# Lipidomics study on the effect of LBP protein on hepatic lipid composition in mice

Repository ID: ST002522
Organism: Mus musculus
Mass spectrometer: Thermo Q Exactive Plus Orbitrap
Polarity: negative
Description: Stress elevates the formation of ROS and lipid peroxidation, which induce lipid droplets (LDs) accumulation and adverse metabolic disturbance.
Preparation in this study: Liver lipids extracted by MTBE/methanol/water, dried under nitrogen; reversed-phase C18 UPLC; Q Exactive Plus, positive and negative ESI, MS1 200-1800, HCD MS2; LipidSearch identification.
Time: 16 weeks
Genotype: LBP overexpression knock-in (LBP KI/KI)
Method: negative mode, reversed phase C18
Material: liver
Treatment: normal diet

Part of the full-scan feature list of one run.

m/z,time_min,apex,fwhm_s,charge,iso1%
452.9199,10.65,2.1e5,6,-,-
1016.5768,10.65,1.5e5,6,-,-
1616.8553,10.65,1.5e5,4,-,-
966.5633,10.65,7.6e4,6,-,-
904.6141,10.68,7.2e4,6,-,-
527.3556,10.68,5.2e4,141,-,-
846.5739,10.70,2.6e5,7,1,50
1060.5641,10.70,2.4e5,6,1,62
387.1119,10.70,2.1e5,15,-,-
914.5612,10.70,1.4e5,7,-,-
986.5608,10.70,1.3e5,7,-,-
1054.5473,10.70,9.9e4,6,-,-
493.2387,10.70,9.5e4,17,-,-
982.5483,10.70,8.1e4,6,-,-
1002.5335,10.70,7.9e4,6,-,-
1070.5201,10.70,6.6e4,6,-,-
467.2397,10.70,5.0e4,7,-,-
1590.8390,10.72,2.7e5,8,1,79
789.6100,10.72,1.4e5,7,-,-
214.1506,10.72,1.1e5,7,-,-
788.5773,10.72,9.8e4,7,-,-
469.0184,10.72,8.6e4,12,-,-
1557.3436,10.72,7.1e4,7,-,-
1538.8275,10.72,6.8e4,8,-,-
738.5050,10.72,6.2e4,14,-,-
214.1570,10.72,5.8e4,6,-,-
282.2500,10.72,3.9e4,19,-,-
878.5946,10.75,3.0e5,5,1,47
1488.8583,10.75,1.9e5,5,2,187
1523.3519,10.75,1.9e5,5,1,46
363.7160,10.75,1.1e5,5,-,-
341.1064,10.75,1.0e5,15,-,-
838.5929,10.75,9.4e4,8,-,-
363.9672,10.75,9.1e4,5,-,-
581.5243,10.75,7.9e4,12,-,-
1508.7818,10.75,6.7e4,5,-,-
390.9042,10.75,6.4e4,12,-,-
820.8957,10.75,5.9e4,7,-,-
273.1326,10.75,5.4e4,40,-,-
513.3763,10.75,4.9e4,39,-,-
292.0427,10.75,4.8e4,33,-,-
379.0802,10.75,4.7e4,8,-,-
285.1323,10.75,4.5e4,10,-,-
872.4930,10.77,3.1e5,8,1,53
888.4654,10.77,3.0e5,7,1,61
940.4794,10.77,2.5e5,8,1,47
827.5122,10.77,2.3e5,7,1,42
840.5013,10.77,1.8e5,5,-,-
886.5778,10.77,1.8e5,8,1,63
910.5140,10.77,1.6e5,7,1,38
770.5581,10.77,1.5e5,7,-,-
1008.4662,10.77,1.5e5,7,1,44
956.4536,10.77,1.5e5,8,1,56
862.4844,10.77,1.4e5,7,-,-
868.4810,10.77,1.4e5,7,1,63
924.5048,10.77,1.4e5,7,1,46
856.5130,10.77,1.2e5,7,-,-
377.0832,10.77,1.1e5,21,-,-
663.4298,10.77,9.9e4,11,-,-
1438.8707,10.77,8.2e4,5,-,-
208.0631,10.77,6.7e4,15,-,-
962.4714,10.77,6.3e4,8,-,-
892.4284,10.77,6.2e4,5,-,-
202.6311,10.77,5.5e4,5,-,-
227.1633,10.77,4.9e4,35,-,-
350.1232,10.77,4.7e4,38,-,-
691.5320,10.77,4.5e4,10,-,-
404.1020,10.77,4.4e4,5,-,-
1004.4569,10.77,4.4e4,5,-,-
1658.8235,10.77,4.1e4,8,1,90
207.1008,10.77,4.1e4,61,-,-
832.5011,10.77,4.1e4,12,-,-
301.5420,10.79,2.7e5,8,-,-
1014.4835,10.79,2.1e5,8,1,52
818.5286,10.79,2.0e5,5,1,49
574.4940,10.79,1.9e5,5,-,-
1277.8020,10.79,1.4e5,7,1,98
1024.4402,10.79,1.1e5,8,-,-
936.4689,10.79,8.8e4,7,-,-
271.1169,10.79,6.3e4,17,-,-
954.5619,10.79,6.0e4,7,-,-
215.0237,10.79,5.9e4,38,-,-
854.8901,10.79,5.6e4,7,-,-
309.1691,10.79,5.2e4,29,-,-
549.1643,10.79,4.6e4,14,-,-
233.9285,10.79,4.3e4,104,-,-
858.5191,10.79,4.2e4,14,-,-
1486.8920,10.81,1.8e5,7,-,-
936.5897,10.81,1.4e5,7,1,49
1261.8085,10.81,1.1e5,7,1,60
832.5616,10.81,1.1e5,4,1,41
1082.4702,10.81,8.0e4,8,-,-
699.4741,10.84,8.1e4,64,-,-
331.1743,10.84,4.0e4,7,-,-
1251.7872,10.86,2.9e5,7,1,84
858.5761,10.86,1.5e5,7,1,63
1319.7733,10.86,9.8e4,6,-,-
926.5652,10.86,9.6e4,7,-,-
316.8725,10.86,5.6e4,31,-,-
1235.7955,10.88,1.3e5,6,1,81
510.8785,10.88,1.2e5,28,-,-
240.9267,10.88,4.7e4,28,-,-
333.9360,10.88,4.5e4,25,-,-
304.9124,10.91,1.2e5,42,-,-
1099.2669,10.91,1.2e5,6,1,96
872.5589,10.91,8.4e4,21,-,-
223.0266,10.91,7.9e4,7,-,-
576.8602,10.91,6.7e4,25,-,-
376.9012,10.91,6.2e4,25,-,-
640.8377,10.91,5.8e4,25,-,-
702.8086,10.91,4.7e4,20,-,-
826.5557,10.91,4.6e4,36,-,-
692.8515,10.91,3.9e4,15,-,-
430.8590,10.91,3.9e4,22,-,-
462.8754,10.93,2.4e5,29,-,-
306.9171,10.93,1.9e5,31,-,-
582.8777,10.93,1.7e5,28,-,-
598.8505,10.93,1.4e5,28,-,-
436.8749,10.93,9.7e4,28,-,-
388.8714,10.93,9.2e4,111,-,-
578.8662,10.93,8.1e4,26,-,-
862.6031,10.93,7.2e4,6,-,-
372.8993,10.93,7.1e4,33,-,-
384.8726,10.93,4.7e4,27,-,-
724.8690,10.93,4.6e4,25,-,-
708.8247,10.93,4.5e4,25,-,-
468.8323,10.93,4.4e4,11,-,-
512.8754,10.93,4.2e4,25,-,-
314.9305,10.93,3.9e4,25,-,-
520.9069,10.96,3.4e5,28,-,-
848.5379,10.96,3.1e5,6,-,-
514.8900,10.96,3.0e5,28,-,-
588.8947,10.96,2.3e5,28,-,-
840.6085,10.96,2.3e5,7,1,52
530.8626,10.96,1.9e5,28,-,-
254.9151,10.96,1.8e5,31,-,-
844.5446,10.96,1.5e5,10,-,-
374.9042,10.96,1.4e5,28,-,-
650.8649,10.96,1.2e5,13,-,-
656.8819,10.96,1.0e5,25,-,-
390.8895,10.96,9.4e4,24,-,-
508.8728,10.96,8.8e4,28,-,-
666.8374,10.96,8.5e4,26,-,-
572.8498,10.96,7.6e4,26,-,-
984.5139,10.96,7.0e4,6,-,-
917.5292,10.96,6.6e4,6,-,-
939.6252,10.96,6.5e4,36,-,-
444.8884,10.96,6.4e4,24,-,-
624.8651,10.96,6.2e4,12,-,-
380.7117,10.96,6.1e4,24,-,-
912.5317,10.96,6.1e4,7,1,64
556.8775,10.96,5.8e4,25,-,-
458.8772,10.96,5.7e4,25,-,-
404.9265,10.96,5.6e4,25,-,-
375.8754,10.96,5.2e4,36,-,-
488.8906,10.96,5.2e4,27,-,-
526.8638,10.96,5.1e4,14,-,-
393.8912,10.96,4.8e4,27,-,-
279.8548,10.96,4.4e4,26,-,-
410.8621,10.96,4.3e4,29,-,-
424.9086,10.96,4.1e4,22,-,-
550.8595,10.96,4.0e4,24,-,-
752.5559,10.98,2.9e5,7,1,47
468.8937,10.98,1.0e5,28,-,-
915.5930,10.98,9.6e4,6,1,60
536.8809,10.98,8.6e4,25,-,-
718.8516,10.98,6.3e4,22,-,-
814.5933,10.98,5.2e4,6,-,-
400.8451,10.98,4.5e4,28,-,-
672.8560,10.98,4.0e4,13,-,-
928.5253,11.00,2.0e5,7,1,59
996.5122,11.00,1.3e5,6,-,-
1048.5631,11.00,8.2e4,6,1,69
644.8476,11.00,5.0e4,25,-,-
420.9036,11.00,4.3e4,27,-,-
746.4837,11.00,4.0e4,29,-,-
980.5779,11.02,1.4e5,7,1,52
249.8061,11.02,5.4e4,31,-,-
566.8340,11.02,4.6e4,25,-,-
972.5127,11.05,2.9e5,6,1,51
974.6067,11.05,1.8e5,7,1,72
950.6053,11.05,1.6e5,6,1,57
1040.4993,11.05,1.3e5,6,-,-
898.5099,11.05,9.6e4,6,-,-
826.5092,11.05,9.3e4,7,-,-
966.4954,11.05,9.0e4,7,-,-
891.5925,11.05,8.9e4,8,1,55
1042.5952,11.05,8.5e4,6,-,-
248.8981,11.05,7.4e4,29,-,-
1018.5929,11.05,7.2e4,6,-,-
316.8850,11.05,5.6e4,28,-,-
866.5145,11.07,5.3e4,8,-,-
730.5358,11.09,3.0e5,8,1,50
715.4608,11.09,2.4e5,7,-,-
924.5898,11.09,1.9e5,7,1,58
633.5543,11.09,1.4e5,6,-,-
992.5769,11.09,9.5e4,6,1,52
798.5231,11.09,8.3e4,7,-,-
588.8224,11.09,5.4e4,22,-,-
734.8253,11.09,5.2e4,25,-,-
520.8327,11.09,4.7e4,19,-,-
386.8571,11.09,4.6e4,28,-,-
507.8728,11.09,4.0e4,29,-,-
1470.8883,11.12,2.2e5,7,-,-
954.5020,11.12,1.9e5,7,1,56
768.5123,11.12,1.8e5,6,1,42
1456.8800,11.12,1.3e5,7,1,97
808.4993,11.12,1.1e5,6,-,-
1022.4894,11.12,9.5e4,7,-,-
412.8497,11.12,4.1e4,38,-,-
916.5250,11.14,2.1e5,6,1,58
1159.7135,11.14,1.3e5,11,1,68
844.5427,11.14,1.3e5,7,1,62
984.5123,11.14,1.1e5,6,-,-
262.8780,11.14,8.8e4,17,-,-
513.3401,11.14,5.7e4,57,-,-
472.3332,11.14,5.6e4,20,-,-
240.8690,11.14,4.5e4,90,-,-
276.7973,11.16,2.7e5,13,-,-
816.6091,11.16,1.6e5,8,1,59
238.9299,11.16,1.1e5,31,-,-
384.8594,11.16,1.1e5,29,-,-
288.9345,11.16,8.0e4,112,-,-
757.5543,11.16,6.9e4,7,-,-
498.9127,11.16,5.3e4,24,-,-
385.9365,11.16,4.2e4,27,-,-
211.8809,11.19,1.8e5,17,-,-
504.8618,11.19,8.7e4,28,-,-
308.9140,11.19,7.0e4,31,-,-
452.8452,11.19,5.8e4,27,-,-
646.8530,11.19,5.7e4,25,-,-
401.9230,11.19,4.3e4,21,-,-
239.9477,11.19,4.2e4,29,-,-
453.9233,11.19,4.2e4,28,-,-
356.9193,11.19,4.1e4,31,-,-
398.8520,11.19,4.1e4,28,-,-
521.9101,11.19,3.9e4,24,-,-
401.1201,11.19,3.8e4,39,-,-
537.4857,11.21,7.2e4,8,-,-
604.8688,11.21,5.6e4,25,-,-
660.8204,11.21,5.0e4,28,-,-
634.8210,11.21,4.4e4,25,-,-
986.6348,11.21,4.2e4,29,-,-
942.5623,11.23,3.3e5,6,1,40
1010.5486,11.23,1.3e5,6,1,60
247.8081,11.25,1.1e5,36,-,-
941.6083,11.25,4.1e4,6,-,-
403.2618,11.25,4.0e4,26,-,-
1536.8685,11.28,3.4e5,6,1,67
897.6268,11.28,3.2e5,7,1,55
870.6185,11.28,1.6e5,7,-,-
965.6143,11.28,1.2e5,7,-,-
1604.8537,11.28,9.1e4,6,-,-
702.5408,11.30,2.4e5,7,1,45
1207.7107,11.30,2.1e5,10,1,61
1275.6984,11.30,8.0e4,13,1,71
271.0055,11.30,4.6e4,18,-,-
303.1427,11.30,4.5e4,57,-,-
770.5261,11.30,4.4e4,6,-,-
752.5560,11.32,3.0e5,7,1,44
884.5651,11.32,2.0e5,8,1,52
778.5709,11.32,1.9e5,7,-,-
1046.5192,11.32,1.9e5,10,1,72
772.5811,11.32,1.5e5,7,-,-
505.3294,11.32,1.4e5,17,1,27
939.5963,11.32,1.4e5,7,-,-
208.1569,11.32,1.3e5,7,-,-
1688.1938,11.32,1.1e5,5,-,-
493.2388,11.32,1.1e5,12,-,-
974.5313,11.32,9.3e4,8,1,70
294.1772,11.32,8.9e4,12,-,-
361.1611,11.32,8.2e4,12,-,-
289.8835,11.32,5.2e4,57,-,-
1050.4823,11.32,5.2e4,5,-,-
230.0473,11.32,4.8e4,24,-,-
346.0157,11.32,4.7e4,15,-,-
1120.5263,11.32,4.5e4,8,-,-
228.9581,11.32,4.3e4,10,-,-
728.5545,11.35,3.1e5,8,1,49
962.5598,11.35,2.9e5,8,1,64
1104.5509,11.35,2.9e5,10,1,63
1030.5479,11.35,2.9e5,8,1,61
208.1505,11.35,2.7e5,7,-,-
1500.9060,11.35,2.7e5,7,1,76
978.5326,11.35,2.4e5,8,1,69
849.5927,11.35,2.1e5,7,1,58
916.5643,11.35,1.8e5,8,1,76
1098.5333,11.35,1.8e5,8,1,48
914.5088,11.35,1.5e5,7,1,64
208.4014,11.35,1.4e5,7,-,-
946.5819,11.35,1.3e5,9,1,66
1026.5368,11.35,1.3e5,9,1,66
984.5528,11.35,1.2e5,10,1,94
1052.5392,11.35,1.1e5,9,-,-
982.4962,11.35,1.0e5,7,-,-
1166.5203,11.35,9.8e4,10,1,63
1019.5358,11.35,9.4e4,7,1,83
225.1475,11.35,8.9e4,8,-,-
1094.5217,11.35,7.4e4,10,1,87
1042.5182,11.35,6.3e4,7,-,-
793.5941,11.35,6.0e4,5,-,-
208.4075,11.35,5.9e4,5,-,-
1091.5160,11.35,5.4e4,8,-,-
298.9999,11.35,5.1e4,19,-,-
221.1529,11.35,4.7e4,25,-,-
271.1533,11.35,4.6e4,29,-,-
390.9036,11.35,4.6e4,41,-,-
275.1119,11.35,4.5e4,17,-,-
1162.5079,11.35,4.5e4,7,-,-
259.0342,11.35,4.5e4,19,-,-
283.2258,11.35,4.4e4,23,-,-
572.1747,11.35,4.3e4,15,-,-
202.9379,11.35,4.1e4,47,-,-
259.1167,11.35,4.1e4,43,-,-
339.2152,11.35,4.0e4,14,-,-
467.2399,11.35,3.8e4,15,-,-
958.5486,11.37,2.6e5,8,1,49
862.5535,11.37,2.3e5,7,1,55
886.5540,11.37,2.2e5,7,1,52
1114.5071,11.37,1.4e5,10,1,60
908.6342,11.37,1.2e5,8,1,67
1172.5370,11.37,1.2e5,11,1,76
1014.5707,11.37,8.5e4,7,1,55
1023.5298,11.37,6.1e4,5,-,-
700.4775,11.37,5.8e4,48,-,-
214.9923,11.37,5.8e4,44,-,-
255.1947,11.37,5.3e4,93,-,-
257.2103,11.37,5.1e4,60,-,-
816.5712,11.37,5.1e4,15,-,-
1240.5224,11.37,4.7e4,10,-,-
522.1921,11.37,4.4e4,11,-,-
950.6058,11.39,3.4e5,7,1,45
1018.5919,11.39,1.3e5,5,-,-
1265.8037,11.39,7.1e4,7,-,-
954.5393,11.39,6.8e4,5,-,-
229.1789,11.39,5.8e4,33,-,-
991.6305,11.42,1.6e5,7,1,71
280.9363,11.42,7.7e4,91,-,-
1059.6163,11.42,7.2e4,6,-,-
836.5369,11.44,1.3e5,6,-,-
904.5255,11.44,5.7e4,6,-,-
940.6281,11.44,4.9e4,52,-,-
897.6273,11.46,2.9e5,7,1,52
385.9364,11.46,5.5e4,61,-,-
498.9126,11.46,5.1e4,22,-,-
249.9621,11.46,4.1e4,58,-,-
966.6176,11.49,9.6e4,6,-,-
1033.6010,11.49,6.8e4,6,-,-
325.8600,11.49,4.4e4,58,-,-
724.8025,11.49,3.9e4,18,-,-
215.0177,11.51,1.6e5,119,-,-
708.8244,11.51,4.6e4,20,-,-
681.5083,11.53,1.3e5,7,-,-
885.6375,11.53,1.2e5,7,-,-
952.6173,11.53,6.6e4,12,-,-
356.9193,11.53,5.0e4,61,-,-
526.8637,11.53,4.9e4,18,-,-
214.9889,11.53,4.4e4,17,-,-
776.5563,11.56,3.4e5,7,1,50
796.5410,11.56,1.0e5,7,-,-
844.5425,11.56,8.2e4,7,-,-
1211.7434,11.56,4.2e4,7,-,-
718.5357,11.58,2.3e5,7,1,49
1062.5792,11.58,2.1e5,7,1,59
1130.5674,11.58,1.1e5,7,-,-
916.5778,11.58,1.1e5,6,-,-
848.5891,11.58,1.0e5,7,-,-
786.5221,11.58,8.2e4,7,-,-
1198.5522,11.58,7.2e4,10,-,-
372.8993,11.58,6.6e4,59,-,-
988.5770,11.58,6.0e4,10,-,-
1056.5622,11.58,5.4e4,6,-,-
400.8451,11.58,4.8e4,62,-,-
225.8955,11.58,4.4e4,53,-,-
492.8957,11.58,3.9e4,20,-,-
618.8473,11.58,3.9e4,20,-,-
600.5097,11.60,3.2e5,6,1,35
627.5288,11.60,1.1e5,10,-,-
341.2675,11.60,6.3e4,120,-,-
215.0237,11.60,5.4e4,61,-,-
259.1169,11.60,4.1e4,8,-,-
702.8077,11.60,4.0e4,20,-,-
752.5555,11.63,1.0e5,8,-,-
782.5661,11.63,5.2e4,6,-,-
656.8135,11.63,4.5e4,20,-,-
948.5129,11.67,3.3e5,8,1,53
1016.5001,11.67,1.6e5,7,1,54
874.5085,11.67,9.5e4,8,-,-
942.4956,11.67,9.5e4,8,-,-
870.4971,11.67,8.7e4,7,1,54
1084.4856,11.67,8.6e4,6,-,-
1010.4832,11.67,6.9e4,6,-,-
301.5416,11.67,6.7e4,10,-,-
890.4806,11.67,6.4e4,6,-,-
958.4676,11.67,6.3e4,7,-,-
938.4840,11.67,5.9e4,6,1,61
1078.4694,11.67,4.9e4,6,-,-
858.5264,11.67,4.8e4,7,-,-
885.5458,11.67,4.6e4,33,-,-
839.5568,11.67,4.5e4,10,-,-
